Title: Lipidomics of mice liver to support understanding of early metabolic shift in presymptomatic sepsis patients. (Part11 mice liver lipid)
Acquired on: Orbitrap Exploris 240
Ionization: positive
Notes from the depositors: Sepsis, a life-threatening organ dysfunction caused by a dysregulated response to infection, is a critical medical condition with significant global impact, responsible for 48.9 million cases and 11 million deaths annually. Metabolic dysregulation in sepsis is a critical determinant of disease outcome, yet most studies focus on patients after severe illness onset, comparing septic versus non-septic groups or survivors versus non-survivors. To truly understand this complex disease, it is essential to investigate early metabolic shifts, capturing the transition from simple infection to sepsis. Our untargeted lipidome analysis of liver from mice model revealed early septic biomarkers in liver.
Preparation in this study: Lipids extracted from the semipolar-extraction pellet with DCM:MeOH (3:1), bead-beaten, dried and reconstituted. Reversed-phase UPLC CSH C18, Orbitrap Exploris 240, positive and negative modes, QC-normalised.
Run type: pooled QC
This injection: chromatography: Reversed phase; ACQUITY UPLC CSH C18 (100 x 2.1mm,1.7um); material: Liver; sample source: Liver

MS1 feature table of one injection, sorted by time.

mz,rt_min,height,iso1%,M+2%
638.478,3.56,1.8e5,42,-
566.176,3.57,1.2e6,57,37
299.062,3.57,4.5e5,29,14
580.192,3.57,3.3e5,49,35
438.379,3.57,2.3e5,-,-
701.192,3.57,1.8e5,93,-
223.064,3.58,2.8e5,-,-
559.074,3.58,2.2e5,41,-
297.082,3.58,2.1e5,28,-
503.107,3.58,1.9e5,-,-
759.569,3.59,1.7e5,-,-
496.421,3.59,1.7e5,-,-
371.101,3.61,7.3e5,29,20
478.178,3.61,4.0e5,43,29
355.070,3.61,3.5e5,36,-
362.298,3.62,1.2e6,47,-
312.326,3.65,1.0e6,21,-
838.559,3.67,2.2e5,46,-
504.360,3.68,9.5e5,35,-
459.302,3.68,9.2e5,31,-
518.376,3.68,4.6e5,-,-
481.284,3.68,2.6e5,-,-
476.329,3.69,9.5e5,29,-
224.128,3.71,1.1e6,-,-
429.089,3.73,1.6e6,-,-
889.499,3.73,1.2e6,-,-
227.451,3.73,8.4e5,-,-
464.131,3.73,6.8e5,-,-
297.082,3.75,1.9e6,-,-
355.070,3.75,1.7e6,-,-
709.168,3.75,1.7e6,41,-
299.062,3.75,1.4e6,-,-
463.131,3.75,1.2e6,-,-
359.028,3.75,1.1e6,-,-
225.043,3.75,1.1e6,-,-
867.517,3.75,7.6e5,-,-
670.241,3.75,5.8e5,-,-
716.229,3.76,1.8e6,45,30
708.169,3.76,1.7e6,-,-
373.099,3.76,5.9e5,-,-
743.240,3.76,5.9e5,-,-
389.397,3.76,4.7e5,-,-
746.222,3.76,3.9e5,-,-
628.195,3.77,2.0e6,53,48
656.226,3.77,1.8e6,50,34
633.151,3.78,9.6e5,60,-
521.118,3.78,5.0e5,-,-
496.421,3.80,1.8e5,-,-
354.409,3.82,8.3e5,24,-
340.394,3.91,1.3e6,25,4
360.324,3.91,2.8e5,22,-
860.544,3.92,5.2e5,52,17
675.677,3.92,2.5e5,56,-
688.162,3.94,1.2e6,56,47
371.240,4.02,2.9e5,21,-
732.222,4.03,4.4e5,64,48
822.147,4.03,2.1e5,69,64
669.154,4.03,2.0e5,64,45
760.256,4.03,1.9e5,71,59
586.438,4.03,1.8e5,30,-
819.517,4.05,3.7e5,50,12
841.499,4.05,3.5e5,51,14
857.465,4.05,2.1e5,48,-
398.399,4.05,1.8e5,27,-
667.177,4.11,1.4e6,63,49
312.326,4.11,3.7e5,20,-
595.136,4.11,3.3e5,-,-
730.245,4.12,4.7e5,62,53
596.139,4.12,2.1e5,-,-
638.271,4.14,2.2e5,60,34
808.586,4.14,1.8e5,51,-
624.255,4.15,1.4e6,54,35
824.579,4.15,3.2e5,47,22
798.263,4.15,1.9e5,-,-
503.887,4.16,1.3e6,65,-
1006.769,4.16,3.3e5,70,21
778.916,4.16,1.9e5,-,-
822.564,4.18,2.0e5,48,-
822.147,4.18,1.8e5,-,-
778.513,4.19,5.4e5,47,23
698.557,4.19,4.0e5,47,12
642.211,4.19,2.3e5,53,42
730.245,4.25,5.2e5,67,50
667.177,4.25,2.0e5,-,-
758.276,4.25,2.0e5,53,47
685.186,4.25,1.8e5,-,-
812.543,4.28,3.1e5,49,-
886.559,4.33,2.5e5,60,26
726.531,4.34,5.6e5,49,15
670.468,4.34,4.5e5,44,-
698.499,4.34,1.8e5,56,-
822.147,4.35,2.3e5,75,63
790.212,4.38,1.5e6,73,57
727.143,4.38,1.8e5,60,40
783.110,4.39,4.3e5,66,61
804.227,4.39,3.6e5,77,61
503.887,4.40,5.0e5,64,-
730.245,4.41,2.5e5,66,55
668.178,4.41,2.1e5,-,-
788.544,4.42,9.3e5,47,12
